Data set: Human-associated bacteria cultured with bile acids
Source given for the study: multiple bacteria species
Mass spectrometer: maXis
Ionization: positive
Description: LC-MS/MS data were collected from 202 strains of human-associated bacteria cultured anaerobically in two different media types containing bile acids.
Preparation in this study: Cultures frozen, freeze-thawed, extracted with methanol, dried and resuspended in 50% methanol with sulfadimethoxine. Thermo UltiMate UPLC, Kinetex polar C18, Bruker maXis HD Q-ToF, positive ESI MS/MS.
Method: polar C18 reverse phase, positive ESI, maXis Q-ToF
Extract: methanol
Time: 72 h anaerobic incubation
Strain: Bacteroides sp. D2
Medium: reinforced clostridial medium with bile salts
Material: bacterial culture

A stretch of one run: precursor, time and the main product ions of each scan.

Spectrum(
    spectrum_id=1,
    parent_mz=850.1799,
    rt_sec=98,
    mz=[86.096,229.155,230.158,231.170,622.031],
    intensity=[8,100,13,24,10]
)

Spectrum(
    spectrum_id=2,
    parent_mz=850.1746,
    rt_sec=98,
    mz=[86.097,229.155,230.157,231.170,622.028],
    intensity=[7,100,13,21,5]
)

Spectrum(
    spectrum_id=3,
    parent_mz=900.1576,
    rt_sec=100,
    mz=[116.071,136.075,137.079,262.107,279.134,280.136,281.141],
    intensity=[28,26,2,5,100,19,2]
)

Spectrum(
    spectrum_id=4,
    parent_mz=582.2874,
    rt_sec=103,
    mz=[187.108,204.066,226.118,301.115,308.156,357.174,396.183,452.226,454.230,455.236],
    intensity=[27,15,16,24,16,42,25,15,100,37]
)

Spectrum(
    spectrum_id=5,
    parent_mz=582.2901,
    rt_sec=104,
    mz=[127.086,187.106,227.116,244.126,268.127,301.115,357.179,396.186,454.230,455.235],
    intensity=[16,31,14,13,33,36,20,13,100,14]
)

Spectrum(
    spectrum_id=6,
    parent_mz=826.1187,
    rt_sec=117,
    mz=[146.060,188.071,189.072,205.096,206.101,622.028,623.036,624.026],
    intensity=[4,31,3,13,2,100,11,2]
)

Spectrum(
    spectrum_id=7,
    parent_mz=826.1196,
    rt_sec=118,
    mz=[188.071,189.074,205.097,622.030,623.029,624.038],
    intensity=[34,6,10,100,15,3]
)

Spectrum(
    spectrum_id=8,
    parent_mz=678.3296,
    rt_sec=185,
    mz=[86.095,129.100,197.130,211.142,229.156,353.186,441.256,521.270,534.211,629.301],
    intensity=[39,40,20,45,100,21,24,20,21,20]
)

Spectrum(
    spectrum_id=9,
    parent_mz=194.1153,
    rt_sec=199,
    mz=[107.048,113.943,118.918,134.086,135.044,136.049,153.101,165.143,179.004,192.100],
    intensity=[63,9,9,11,100,10,9,11,12,11]
)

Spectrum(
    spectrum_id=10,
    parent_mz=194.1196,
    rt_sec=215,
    mz=[91.058,107.050,121.031,121.098,133.025,135.044,137.012,137.095,151.046,162.077],
    intensity=[12,100,10,12,9,97,15,9,11,9]
)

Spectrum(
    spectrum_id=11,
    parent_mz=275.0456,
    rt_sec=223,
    mz=[84.958,86.004,132.010,144.044,145.042,148.944,172.071,192.939,208.968,209.919],
    intensity=[8,23,10,100,12,8,8,8,8,8]
)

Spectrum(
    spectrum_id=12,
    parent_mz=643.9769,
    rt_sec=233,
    mz=[84.083,170.076,347.094,426.262,427.653,500.754,527.446,538.693,602.036,608.685],
    intensity=[53,52,52,55,66,50,54,53,100,51]
)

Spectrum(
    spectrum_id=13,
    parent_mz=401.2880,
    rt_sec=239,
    mz=[115.960,147.066,156.983,158.908,162.919,244.037,264.943,270.838,369.261,401.289],
    intensity=[36,11,10,10,10,10,16,12,12,100]
)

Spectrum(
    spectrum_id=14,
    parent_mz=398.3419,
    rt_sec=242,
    mz=[99.099,113.965,115.960,152.052,178.895,196.949,245.053,300.111,381.086,398.343],
    intensity=[8,7,19,8,7,7,7,7,7,100]
)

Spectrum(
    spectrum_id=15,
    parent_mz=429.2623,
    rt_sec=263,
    mz=[207.138,213.034,220.935,224.916,230.193,239.097,313.113,354.258,394.444,429.258],
    intensity=[10,12,10,9,11,8,8,10,9,100]
)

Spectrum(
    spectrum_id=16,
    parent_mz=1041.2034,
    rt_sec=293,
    mz=[355.262,373.274,623.403,623.907,632.411,632.913,633.419,817.585,855.533,856.532],
    intensity=[41,58,20,21,100,81,32,30,65,34]
)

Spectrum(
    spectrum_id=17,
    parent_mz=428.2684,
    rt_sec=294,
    mz=[159.116,199.146,213.163,245.153,337.254,355.263,356.267,357.271,373.273,411.222],
    intensity=[4,4,4,5,4,100,27,5,4,4]
)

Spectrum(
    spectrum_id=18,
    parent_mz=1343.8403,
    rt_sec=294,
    mz=[431.278,432.280,449.289,839.565,840.567,841.570,842.574],
    intensity=[31,9,2,100,52,16,4]
)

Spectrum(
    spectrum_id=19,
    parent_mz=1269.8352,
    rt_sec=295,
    mz=[453.258,856.523,857.544,861.546,862.548,863.553,864.569,879.553,1269.833],
    intensity=[16,2,3,100,49,14,3,5,2]
)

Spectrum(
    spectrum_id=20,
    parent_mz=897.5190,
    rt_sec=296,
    mz=[80.947,431.277,432.285,453.257,454.266,489.235,490.239,491.234,492.235,855.538],
    intensity=[16,17,10,16,6,100,24,53,8,5]
)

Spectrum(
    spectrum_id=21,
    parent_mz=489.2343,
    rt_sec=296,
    mz=[80.946,411.219,431.277,432.283,433.239,447.242,453.259,454.264,465.249,466.253],
    intensity=[63,24,100,30,34,69,71,28,87,20]
)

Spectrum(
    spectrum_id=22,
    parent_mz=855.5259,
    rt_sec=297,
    mz=[127.088,240.197,355.258,447.242,448.244,453.265,465.253,466.252,483.263,855.532],
    intensity=[7,10,11,31,10,17,53,20,12,100]
)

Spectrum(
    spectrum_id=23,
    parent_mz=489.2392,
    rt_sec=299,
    mz=[80.947,82.945,411.217,431.279,447.236,453.260,454.263,465.252,466.247,483.267],
    intensity=[51,15,18,49,26,100,24,46,17,31]
)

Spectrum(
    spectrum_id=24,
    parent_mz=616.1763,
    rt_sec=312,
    mz=[86.099,186.961,262.920,413.978,456.019,495.276,540.002,557.169,558.010,616.174],
    intensity=[20,18,21,17,21,18,66,36,37,100]
)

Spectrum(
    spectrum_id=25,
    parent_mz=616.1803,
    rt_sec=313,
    mz=[127.091,136.076,165.050,216.922,239.112,352.140,371.167,385.265,475.994,558.162],
    intensity=[52,98,54,65,57,56,57,57,50,100]
)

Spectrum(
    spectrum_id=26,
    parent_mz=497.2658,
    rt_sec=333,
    mz=[83.060,90.977,124.991,142.993,226.953,234.928,369.276,437.125,437.195,438.188],
    intensity=[24,16,17,10,12,10,11,11,100,34]
)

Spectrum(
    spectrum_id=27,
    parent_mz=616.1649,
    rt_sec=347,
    mz=[122.992,123.995,232.920,245.905,393.968,475.985,557.171,558.016,558.161,614.174],
    intensity=[39,46,47,54,53,51,71,100,87,67]
)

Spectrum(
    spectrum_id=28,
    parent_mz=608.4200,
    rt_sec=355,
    mz=[221.151,357.279,358.282,412.275,431.246,449.259,450.262,467.271,468.272,608.414],
    intensity=[4,100,20,6,15,22,6,9,4,4]
)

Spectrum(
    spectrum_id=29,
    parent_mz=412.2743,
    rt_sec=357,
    mz=[175.147,201.166,221.157,247.170,261.186,263.199,275.198,339.270,357.278,358.282],
    intensity=[7,7,11,8,7,9,7,8,100,25]
)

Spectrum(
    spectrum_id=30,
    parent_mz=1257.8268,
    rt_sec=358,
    mz=[473.241,474.244,475.239,476.241,829.559,865.534,866.535,867.536],
    intensity=[100,29,30,6,2,9,4,2]
)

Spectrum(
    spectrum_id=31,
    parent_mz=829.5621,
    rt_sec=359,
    mz=[415.281,416.280,433.290,437.194,437.264,438.198,438.268,757.521,825.556,829.554],
    intensity=[16,6,6,39,100,18,20,5,6,29]
)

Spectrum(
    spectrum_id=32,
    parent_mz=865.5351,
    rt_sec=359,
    mz=[80.948,82.946,437.261,438.265,473.241,474.195,474.244,475.239,476.238,580.220],
    intensity=[12,9,22,14,100,7,35,17,12,4]
)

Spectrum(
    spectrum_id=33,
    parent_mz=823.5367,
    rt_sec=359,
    mz=[357.277,415.286,429.224,431.254,437.190,437.265,449.259,450.266,467.268,823.539],
    intensity=[15,23,15,22,15,100,60,21,43,80]
)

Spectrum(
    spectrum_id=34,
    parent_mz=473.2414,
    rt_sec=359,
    mz=[80.948,82.944,367.190,415.285,431.249,437.264,448.176,449.254,449.755,473.245],
    intensity=[55,31,15,75,36,100,13,23,12,25]
)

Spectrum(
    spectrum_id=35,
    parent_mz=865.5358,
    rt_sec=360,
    mz=[80.946,407.272,435.256,437.263,473.240,474.244,475.240,590.250,676.381,851.010],
    intensity=[11,4,4,42,100,23,29,4,4,4]
)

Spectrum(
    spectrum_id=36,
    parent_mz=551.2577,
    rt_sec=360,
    mz=[140.067,157.088,158.967,415.286,431.245,437.264,438.266,467.274,505.252,507.267],
    intensity=[11,11,14,28,12,100,51,17,12,9]
)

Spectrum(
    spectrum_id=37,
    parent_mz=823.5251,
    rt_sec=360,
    mz=[431.248,432.241,437.260,438.272,449.258,467.268,627.393,627.895,735.305,823.537],
    intensity=[39,30,49,15,34,40,18,15,14,100]
)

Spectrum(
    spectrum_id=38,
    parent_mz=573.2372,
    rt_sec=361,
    mz=[248.179,296.823,413.263,437.265,438.262,449.253,505.251,513.160,529.203,570.441],
    intensity=[9,9,11,100,20,13,20,10,11,14]
)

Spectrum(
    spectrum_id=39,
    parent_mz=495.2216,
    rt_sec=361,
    mz=[103.953,254.958,358.282,434.288,435.134,436.004,437.263,438.262,439.273,456.287],
    intensity=[7,7,8,7,7,7,100,9,7,10]
)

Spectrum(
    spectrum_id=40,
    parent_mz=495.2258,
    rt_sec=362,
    mz=[90.976,136.936,196.148,226.947,270.899,406.079,415.257,437.265,438.259,453.260],
    intensity=[28,9,16,13,9,12,11,100,14,20]
)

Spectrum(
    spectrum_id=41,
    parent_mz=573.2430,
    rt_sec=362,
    mz=[140.066,233.929,288.918,372.802,437.264,438.272,505.243,511.181,514.169,548.182],
    intensity=[10,11,14,15,100,21,22,13,10,10]
)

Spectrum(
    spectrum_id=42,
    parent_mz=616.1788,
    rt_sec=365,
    mz=[80.948,164.921,380.813,437.257,438.274,540.010,557.177,558.163,614.174,616.179],
    intensity=[16,17,17,19,27,33,22,34,19,100]
)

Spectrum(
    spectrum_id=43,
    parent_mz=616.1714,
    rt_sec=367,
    mz=[277.910,278.897,354.937,478.000,518.940,534.839,555.174,557.161,558.158,616.174],
    intensity=[28,30,27,35,23,25,31,96,25,100]
)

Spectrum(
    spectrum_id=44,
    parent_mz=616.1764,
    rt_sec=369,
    mz=[232.916,247.937,331.960,393.987,455.984,475.996,540.011,557.160,558.146,616.179],
    intensity=[21,22,26,22,28,33,58,100,30,88]
)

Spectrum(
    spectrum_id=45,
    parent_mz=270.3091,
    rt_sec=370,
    mz=[105.069,132.001,156.953,172.030,183.174,184.202,186.228,203.023,250.081,254.118],
    intensity=[42,48,68,52,52,70,100,46,43,87]
)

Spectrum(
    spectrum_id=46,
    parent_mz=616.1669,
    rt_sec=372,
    mz=[305.212,346.978,351.967,366.936,403.839,540.008,556.731,557.172,558.177,562.516],
    intensity=[23,23,24,26,33,76,27,84,100,23]
)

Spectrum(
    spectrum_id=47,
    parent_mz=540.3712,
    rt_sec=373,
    mz=[142.952,159.010,200.951,209.158,278.234,289.164,321.252,340.274,419.096,522.346],
    intensity=[24,22,100,25,23,22,28,22,24,22]
)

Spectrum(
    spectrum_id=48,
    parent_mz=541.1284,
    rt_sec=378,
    mz=[95.048,150.043,184.890,200.955,201.964,321.246,324.844,336.923,355.069,384.026],
    intensity=[73,66,55,100,58,49,89,60,52,78]
)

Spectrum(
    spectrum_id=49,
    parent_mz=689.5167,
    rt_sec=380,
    mz=[153.059,158.961,259.007,315.189,323.240,329.069,352.327,478.182,573.196,689.517],
    intensity=[4,3,3,4,3,4,6,3,6,100]
)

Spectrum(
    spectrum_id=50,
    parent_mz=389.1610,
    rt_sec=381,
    mz=[91.056,184.891,211.025,229.035,247.045,247.112,287.062,323.084,324.086,325.054],
    intensity=[30,14,50,26,100,14,29,43,12,19]
)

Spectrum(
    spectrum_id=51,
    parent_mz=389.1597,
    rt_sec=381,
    mz=[211.025,229.033,247.046,248.048,249.046,269.045,287.055,288.056,305.064,323.076],
    intensity=[22,53,100,23,18,18,48,17,18,41]
)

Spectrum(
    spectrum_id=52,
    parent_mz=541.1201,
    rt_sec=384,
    mz=[90.980,128.953,173.093,200.952,226.952,252.878,269.991,300.058,320.860,541.123],
    intensity=[13,7,7,13,8,10,10,12,8,100]
)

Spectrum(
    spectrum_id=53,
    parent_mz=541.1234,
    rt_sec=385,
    mz=[110.103,147.010,149.044,200.954,226.949,252.876,328.975,346.977,359.036,541.118],
    intensity=[5,7,7,29,6,5,7,6,6,100]
)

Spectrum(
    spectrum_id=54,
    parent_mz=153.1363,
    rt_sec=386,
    mz=[77.039,91.041,98.084,99.093,110.070,111.094,125.105,137.060,138.112,153.140],
    intensity=[5,5,5,4,7,5,12,5,6,100]
)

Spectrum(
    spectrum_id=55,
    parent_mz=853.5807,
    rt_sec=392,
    mz=[90.973,226.952,242.941,252.876,378.910,514.885,605.131,670.614,849.572,853.581],
    intensity=[16,29,25,13,22,23,13,17,14,100]
)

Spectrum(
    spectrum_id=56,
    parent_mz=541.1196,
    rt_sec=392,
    mz=[90.975,97.102,109.026,184.888,200.950,204.988,224.875,301.062,523.551,541.120],
    intensity=[3,3,3,4,16,3,4,4,4,100]
)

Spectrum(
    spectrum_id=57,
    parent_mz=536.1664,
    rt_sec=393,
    mz=[147.063,149.045,167.061,200.955,281.049,282.050,299.064,300.057,344.978,415.039],
    intensity=[28,51,36,33,27,18,100,18,18,29]
)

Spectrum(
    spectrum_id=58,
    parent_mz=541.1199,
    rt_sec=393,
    mz=[167.056,200.953,266.863,281.048,299.059,346.970,361.028,417.033,503.148,541.123],
    intensity=[3,16,2,3,4,3,2,3,3,100]
)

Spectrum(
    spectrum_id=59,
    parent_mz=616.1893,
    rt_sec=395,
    mz=[149.015,252.870,279.232,329.961,466.743,477.987,540.006,557.154,558.014,558.171],
    intensity=[35,47,41,38,35,37,98,61,100,92]
)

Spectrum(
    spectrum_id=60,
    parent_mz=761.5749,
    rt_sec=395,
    mz=[90.980,158.965,184.079,200.951,226.951,352.919,362.920,566.817,676.807,761.579],
    intensity=[8,12,16,13,33,11,10,8,15,100]
)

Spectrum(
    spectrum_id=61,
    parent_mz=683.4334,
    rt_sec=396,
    mz=[188.927,223.069,226.950,257.137,310.935,346.791,355.270,575.968,617.751,683.434],
    intensity=[8,6,13,6,6,6,6,6,6,100]
)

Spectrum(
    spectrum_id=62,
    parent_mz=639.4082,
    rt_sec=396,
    mz=[135.078,184.889,200.952,226.951,242.850,264.108,384.850,437.257,636.371,639.406],
    intensity=[8,8,15,11,11,7,8,7,7,100]
)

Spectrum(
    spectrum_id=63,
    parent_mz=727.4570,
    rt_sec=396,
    mz=[86.097,90.975,111.079,184.887,226.948,320.868,329.250,521.239,550.910,727.463],
    intensity=[10,9,11,16,11,13,10,10,11,100]
)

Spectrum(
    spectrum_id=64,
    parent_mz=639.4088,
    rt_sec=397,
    mz=[102.066,128.953,200.951,282.279,294.856,310.926,379.948,562.332,637.485,639.405],
    intensity=[6,5,14,6,5,4,5,5,5,100]
)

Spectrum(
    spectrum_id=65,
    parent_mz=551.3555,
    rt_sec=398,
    mz=[91.055,127.037,177.118,245.149,437.267,470.955,489.332,548.038,548.209,551.353],
    intensity=[20,11,10,9,9,11,9,12,9,100]
)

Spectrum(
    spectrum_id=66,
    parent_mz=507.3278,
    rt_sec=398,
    mz=[121.024,128.955,158.967,185.888,199.146,233.124,266.174,272.979,293.140,507.328],
    intensity=[9,9,8,10,8,12,8,8,9,100]
)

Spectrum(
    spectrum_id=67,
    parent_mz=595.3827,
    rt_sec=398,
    mz=[90.977,158.961,200.954,202.902,245.081,252.877,316.141,416.815,593.328,595.378],
    intensity=[12,13,20,13,12,23,14,15,14,100]
)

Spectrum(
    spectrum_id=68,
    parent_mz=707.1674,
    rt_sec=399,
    mz=[118.004,158.968,184.068,226.950,230.978,244.926,350.068,355.217,437.190,707.174],
    intensity=[8,18,10,31,9,8,12,10,11,100]
)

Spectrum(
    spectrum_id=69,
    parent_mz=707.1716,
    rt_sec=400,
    mz=[200.953,226.956,294.941,317.201,321.142,432.282,452.219,661.068,692.941,707.167],
    intensity=[13,21,9,13,11,9,9,9,11,100]
)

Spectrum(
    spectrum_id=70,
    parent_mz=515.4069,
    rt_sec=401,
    mz=[83.060,184.889,200.956,224.887,229.150,299.061,315.196,455.334,456.338,462.184],
    intensity=[100,6,6,7,7,6,8,10,10,7]
)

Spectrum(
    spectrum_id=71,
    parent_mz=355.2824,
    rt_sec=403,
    mz=[80.948,101.041,103.038,115.057,117.036,149.097,184.887,215.184,287.991,355.280],
    intensity=[11,11,6,6,6,6,10,6,6,100]
)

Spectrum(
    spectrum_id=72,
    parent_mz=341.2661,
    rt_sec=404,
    mz=[87.066,95.087,97.100,99.080,111.117,149.134,163.143,241.198,339.341,341.267],
    intensity=[12,10,15,10,8,10,10,10,9,100]
)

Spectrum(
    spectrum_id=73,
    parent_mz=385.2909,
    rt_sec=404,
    mz=[142.160,184.892,184.979,250.901,260.121,294.699,315.181,383.279,383.762,385.294],
    intensity=[7,25,5,6,5,4,6,26,3,100]
)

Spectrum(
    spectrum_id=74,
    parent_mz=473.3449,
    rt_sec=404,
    mz=[158.960,165.069,184.891,200.952,211.084,218.921,224.891,226.873,434.290,473.342],
    intensity=[10,9,12,34,7,8,13,8,8,100]
)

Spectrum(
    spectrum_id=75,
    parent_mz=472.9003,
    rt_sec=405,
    mz=[161.016,200.953,202.956,204.988,270.977,272.978,276.939,333.087,347.171,451.270],
    intensity=[10,100,9,14,10,10,10,10,10,9]
)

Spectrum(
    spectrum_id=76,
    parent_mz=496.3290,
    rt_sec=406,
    mz=[90.976,93.072,158.964,184.886,212.240,226.873,226.951,250.885,331.228,494.222],
    intensity=[49,7,43,8,12,7,100,13,17,9]
)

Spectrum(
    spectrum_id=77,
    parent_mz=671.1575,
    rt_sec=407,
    mz=[184.888,200.955,286.279,294.861,331.222,332.225,364.203,493.118,668.686,669.326],
    intensity=[13,35,10,16,100,11,10,13,12,14]
)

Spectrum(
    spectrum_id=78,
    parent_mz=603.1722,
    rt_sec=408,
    mz=[136.116,158.965,169.032,197.129,200.949,215.967,331.223,332.226,474.248,600.878],
    intensity=[10,11,10,10,28,11,100,47,12,13]
)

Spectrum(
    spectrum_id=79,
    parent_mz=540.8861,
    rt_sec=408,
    mz=[141.057,184.889,200.953,201.957,264.267,283.280,311.300,336.926,361.026,505.108],
    intensity=[5,9,100,5,4,5,5,11,5,5]
)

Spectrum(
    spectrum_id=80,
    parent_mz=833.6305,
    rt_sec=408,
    mz=[158.964,184.074,226.952,362.926,430.918,493.121,773.222,830.045,831.041,833.623],
    intensity=[7,100,14,12,12,7,9,8,7,40]
)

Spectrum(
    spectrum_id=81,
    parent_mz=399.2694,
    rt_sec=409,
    mz=[95.017,152.151,184.882,217.101,229.141,262.869,273.072,313.102,331.225,345.289],
    intensity=[32,93,45,51,49,34,47,53,100,33]
)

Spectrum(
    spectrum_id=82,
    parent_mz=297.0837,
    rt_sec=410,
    mz=[79.053,90.976,158.964,160.967,184.888,195.101,207.102,248.988,283.034,286.024],
    intensity=[10,100,20,14,36,11,9,9,23,9]
)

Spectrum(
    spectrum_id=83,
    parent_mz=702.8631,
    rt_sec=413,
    mz=[90.976,158.964,184.889,226.952,294.935,362.854,384.208,430.915,455.194,628.382],
    intensity=[17,54,16,100,18,15,8,14,9,7]
)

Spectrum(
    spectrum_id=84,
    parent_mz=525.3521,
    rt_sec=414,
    mz=[252.878,283.259,287.197,320.867,349.151,351.214,480.208,496.973,522.586,525.346],
    intensity=[19,8,8,10,10,7,9,8,25,100]
)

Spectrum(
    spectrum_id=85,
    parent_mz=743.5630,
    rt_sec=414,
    mz=[90.974,128.952,200.953,226.950,264.926,336.925,404.913,577.134,679.413,743.558],
    intensity=[9,15,67,19,6,26,10,7,8,100]
)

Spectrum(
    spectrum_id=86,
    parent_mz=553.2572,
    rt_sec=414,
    mz=[90.975,158.972,216.920,226.956,351.157,419.191,420.184,550.638,551.631,553.256],
    intensity=[11,6,4,6,5,6,8,8,5,100]
)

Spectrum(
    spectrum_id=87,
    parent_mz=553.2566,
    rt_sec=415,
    mz=[90.974,158.966,163.041,288.123,419.185,420.192,437.265,550.628,551.631,553.256],
    intensity=[4,6,3,3,8,5,5,21,17,100]
)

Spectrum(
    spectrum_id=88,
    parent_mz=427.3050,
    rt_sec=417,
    mz=[90.977,140.959,158.963,184.889,189.021,226.950,263.010,343.166,425.283,427.302],
    intensity=[100,8,29,13,8,35,7,7,18,98]
)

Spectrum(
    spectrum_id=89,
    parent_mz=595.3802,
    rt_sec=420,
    mz=[90.975,158.964,184.888,200.952,226.953,252.871,326.905,527.392,528.402,529.393],
    intensity=[17,19,39,48,26,27,18,100,35,14]
)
